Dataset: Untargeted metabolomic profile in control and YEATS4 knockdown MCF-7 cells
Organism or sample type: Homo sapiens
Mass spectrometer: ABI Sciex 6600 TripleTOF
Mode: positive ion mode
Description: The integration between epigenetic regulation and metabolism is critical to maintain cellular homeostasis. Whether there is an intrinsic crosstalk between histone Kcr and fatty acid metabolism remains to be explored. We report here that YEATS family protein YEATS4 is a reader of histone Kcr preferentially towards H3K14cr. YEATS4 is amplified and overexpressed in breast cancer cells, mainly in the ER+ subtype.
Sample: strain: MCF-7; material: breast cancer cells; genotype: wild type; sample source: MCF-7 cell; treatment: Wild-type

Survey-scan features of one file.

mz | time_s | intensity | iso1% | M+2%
880.260 | 349 | 1.7e3 | 47 | 41
167.027 | 349 | 1.6e3 | - | -
532.145 | 349 | 1.6e3 | 41 | -
83.796 | 349 | 1.6e3 | - | -
353.088 | 350 | 1.1e4 | 13 | -
521.146 | 350 | 1.1e4 | 32 | 8
857.266 | 350 | 9.5e3 | 37 | 19
185.038 | 350 | 9.4e3 | - | -
692.217 | 350 | 7.2e3 | 55 | -
337.122 | 350 | 7.1e3 | - | -
499.164 | 350 | 7.0e3 | 24 | -
608.186 | 350 | 6.6e3 | 44 | -
207.021 | 350 | 6.4e3 | - | -
375.079 | 350 | 5.6e3 | 16 | 11
673.229 | 350 | 5.1e3 | 46 | 26
252.105 | 350 | 4.2e3 | - | -
440.128 | 350 | 4.1e3 | 28 | -
860.272 | 350 | 4.0e3 | 81 | -
1193.385 | 350 | 3.1e3 | 57 | 27
705.182 | 350 | 2.9e3 | 43 | 40
402.165 | 350 | 2.7e3 | - | -
944.304 | 350 | 2.4e3 | 78 | -
1041.295 | 350 | 2.2e3 | 64 | -
841.288 | 350 | 2.2e3 | 60 | -
700.200 | 350 | 2.1e3 | 35 | -
868.259 | 350 | 2.1e3 | 33 | -
616.172 | 350 | 2.0e3 | 41 | -
683.188 | 350 | 2.0e3 | - | -
529.169 | 350 | 2.0e3 | - | -
146.638 | 350 | 1.9e3 | - | -
712.201 | 350 | 1.9e3 | 48 | -
773.742 | 350 | 1.9e3 | - | -
1009.345 | 350 | 1.9e3 | 59 | -
1028.334 | 350 | 1.8e3 | - | -
873.236 | 350 | 1.8e3 | 62 | 40
857.769 | 350 | 1.7e3 | - | -
605.178 | 350 | 1.6e3 | 47 | -
947.311 | 350 | 1.5e3 | 78 | -
506.172 | 350 | 1.4e3 | - | -
203.121 | 351 | 6.7e3 | - | -
